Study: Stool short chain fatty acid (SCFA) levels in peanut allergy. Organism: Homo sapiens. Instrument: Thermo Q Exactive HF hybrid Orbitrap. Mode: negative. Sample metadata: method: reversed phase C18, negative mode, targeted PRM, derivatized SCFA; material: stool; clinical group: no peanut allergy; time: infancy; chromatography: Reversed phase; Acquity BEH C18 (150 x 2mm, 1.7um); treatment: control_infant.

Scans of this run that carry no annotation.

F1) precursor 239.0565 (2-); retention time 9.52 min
- 71.0681	4
- 106.0287	4
- 107.0364	5
- 122.0238	5
- 137.0347	100
- 150.0189	4
- 151.0506	9
- 152.0457	63
- 178.0251	4
- 192.1212	3
- 196.1168	38
- 221.1124	4

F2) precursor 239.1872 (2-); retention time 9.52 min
- 71.0681	3
- 106.0286	5
- 107.0364	5
- 122.0237	6
- 137.0347	100
- 150.0184	5
- 151.0504	7
- 152.0457	60
- 178.0244	3
- 196.1168	31
- 221.1124	5

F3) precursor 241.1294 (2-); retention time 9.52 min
- 71.0682	1
- 137.0348	8
- 138.0385	9
- 139.0395	12
- 151.0502	1
- 152.0229	1
- 152.0452	5
- 153.0491	5
- 154.0506	8
- 166.0639	1
- 180.0303	1
- 194.1266	1
- 196.1167	2
- 197.1206	1
- 198.1223	8
- 223.1173	2
- 241.1281	100
- 243.7540	1

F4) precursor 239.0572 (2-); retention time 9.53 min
- 71.0682	5
- 106.0286	4
- 107.0367	5
- 122.0235	6
- 137.0348	100
- 151.0501	8
- 152.0457	59
- 164.0579	4
- 196.1167	34
- 221.1124	5

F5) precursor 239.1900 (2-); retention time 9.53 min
- 71.0681	6
- 106.0290	4
- 107.0364	5
- 122.0236	5
- 137.0348	100
- 150.0186	5
- 151.0506	7
- 152.0458	60
- 196.1167	31
- 221.1125	4

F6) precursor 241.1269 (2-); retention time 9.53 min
- 60.7870	1
- 71.0684	1
- 107.0371	1
- 124.0293	1
- 137.0348	8
- 138.0387	8
- 139.0398	12
- 152.0239	1
- 152.0454	5
- 153.0484	3
- 154.0510	7
- 196.1169	2
- 197.1193	1
- 198.1220	7
- 221.1121	1
- 223.1166	2
- 241.1281	100

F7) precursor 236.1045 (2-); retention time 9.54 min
- 50.8974	1
- 66.5154	1
- 90.6207	1
- 91.7933	1
- 107.0363	2
- 116.2722	2
- 122.0232	3
- 137.0347	37
- 151.0504	4
- 152.0457	24
- 164.0583	3
- 189.1051	2
- 193.0979	12
- 218.0936	2
- 233.2368	1
- 236.1041	100

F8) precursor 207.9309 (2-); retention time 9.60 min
- 53.7744	4
- 65.1659	5
- 69.2356	4
- 75.3639	4
- 81.2578	5
- 87.9242	93
- 88.3890	4
- 88.9319	6
- 92.4140	5
- 103.9192	100
- 104.9270	13
- 105.9345	8
- 106.9427	7
- 118.9423	5
- 123.9452	12
- 166.0613	5
- 168.9400	5
- 179.9356	27

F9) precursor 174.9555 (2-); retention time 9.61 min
- 116.9275	5
- 118.9652	19
- 146.9603	100
- 174.9556	12

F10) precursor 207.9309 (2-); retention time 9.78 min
- 52.1369	5
- 68.6278	5
- 69.8072	5
- 74.9428	5
- 87.9242	96
- 95.1065	6
- 103.9191	100
- 104.9268	13
- 105.9343	6
- 106.9429	7
- 118.9425	9
- 123.9458	11
- 164.9547	5
- 179.9354	22

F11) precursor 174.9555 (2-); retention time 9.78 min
- 116.9274	4
- 118.9652	18
- 146.9603	100
- 174.9554	14

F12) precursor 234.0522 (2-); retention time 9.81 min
- 122.0237	3
- 137.0347	35
- 145.0400	13
- 159.0564	3
- 161.0351	9
- 163.0501	4
- 172.0511	11
- 190.0618	100
- 234.0521	4

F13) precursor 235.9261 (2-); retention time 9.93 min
- 69.8043	3
- 87.9241	64
- 88.9322	11
- 90.9477	7
- 92.9726	3
- 101.9397	5
- 102.9478	27
- 103.9192	100
- 104.9269	8
- 105.9352	4
- 106.9427	8
- 145.9299	9
- 146.9377	40
- 164.9301	8
- 190.9279	10
- 246.8197	3

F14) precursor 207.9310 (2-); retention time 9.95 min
- 51.1706	4
- 74.2307	4
- 87.9241	86
- 88.9322	7
- 91.8255	4
- 103.9192	100
- 104.9270	11
- 105.9351	7
- 106.5123	4
- 106.9425	5
- 115.0038	5
- 123.9450	9
- 126.4900	4
- 151.0287	6
- 179.9354	25

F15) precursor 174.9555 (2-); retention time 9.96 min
- 116.9278	4
- 118.9653	19
- 146.9603	100
- 174.9557	10

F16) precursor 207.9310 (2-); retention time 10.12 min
- 56.9142	4
- 65.2556	5
- 67.9361	5
- 70.6471	5
- 87.9242	94
- 88.9321	8
- 92.9784	7
- 103.9191	100
- 104.9268	16
- 105.9347	17
- 106.9421	6
- 123.9454	8
- 150.2253	6
- 163.3491	5
- 163.4795	5
- 166.0609	7
- 179.9355	26

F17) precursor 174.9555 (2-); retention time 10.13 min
- 116.9277	5
- 118.9652	18
- 146.9603	100
- 174.9556	13

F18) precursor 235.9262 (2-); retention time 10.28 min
- 57.6641	3
- 59.9945	3
- 76.0854	3
- 87.9242	67
- 88.9320	15
- 90.9477	7
- 101.9397	6
- 102.9476	32
- 103.9192	100
- 105.9348	5
- 106.9428	9
- 116.9130	4
- 145.9301	11
- 146.9377	40
- 154.3236	3
- 164.9299	6
- 190.9275	11
- 230.5724	4

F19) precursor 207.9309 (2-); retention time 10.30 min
- 55.4634	5
- 65.2862	5
- 72.1216	4
- 87.9242	71
- 88.9319	8
- 94.7680	4
- 103.9191	100
- 104.9267	10
- 105.9348	9
- 106.9432	4
- 114.4819	5
- 123.9449	7
- 160.0797	5
- 166.0623	8
- 168.2353	5
- 179.9350	24
- 181.1892	5
- 228.4072	4

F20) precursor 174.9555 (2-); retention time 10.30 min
- 116.9280	6
- 118.9652	21
- 146.9603	100
- 174.9557	10

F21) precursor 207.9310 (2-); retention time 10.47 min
- 55.5233	4
- 60.3571	5
- 79.6243	5
- 87.7741	4
- 87.9242	78
- 103.9191	100
- 104.9268	8
- 106.9428	6
- 123.9449	9
- 166.0612	6
- 169.9467	5
- 179.9357	19
- 204.4288	6

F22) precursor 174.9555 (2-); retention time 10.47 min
- 116.9275	5
- 118.9653	18
- 146.9603	100
- 174.9556	11

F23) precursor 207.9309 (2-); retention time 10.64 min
- 56.1413	5
- 66.6860	5
- 72.6064	4
- 87.9241	71
- 88.9322	7
- 103.9191	100
- 104.2306	5
- 104.9266	14
- 105.9346	9
- 123.9451	7
- 166.0630	5
- 179.9354	20
- 203.0816	5

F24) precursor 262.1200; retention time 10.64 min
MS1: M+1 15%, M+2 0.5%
- 100.8902	1
- 137.0346	31
- 152.0451	5
- 219.1132	7
- 262.1200	100

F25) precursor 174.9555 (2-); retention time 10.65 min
- 116.9276	4
- 118.9652	18
- 146.9603	100
- 174.9554	12

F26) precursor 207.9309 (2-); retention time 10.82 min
- 87.5531	5
- 87.9242	86
- 97.5404	5
- 103.9191	100
- 104.9268	8
- 105.9349	10
- 115.8710	5
- 123.9456	10
- 123.9716	6
- 148.7364	7
- 166.0613	7
- 179.9346	18

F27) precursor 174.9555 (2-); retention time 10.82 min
- 116.9276	6
- 118.9652	19
- 146.9603	100
- 174.9556	12

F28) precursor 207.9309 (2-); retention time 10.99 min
- 50.1475	5
- 65.6820	6
- 68.9222	5
- 69.8086	5
- 73.9349	5
- 87.9242	81
- 88.9316	6
- 101.6407	5
- 103.9192	100
- 104.9272	16
- 105.9346	8
- 137.3111	6
- 140.5983	5
- 179.9355	22

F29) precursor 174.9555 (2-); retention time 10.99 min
- 116.9274	7
- 118.9652	19
- 146.9603	100
- 174.9555	10
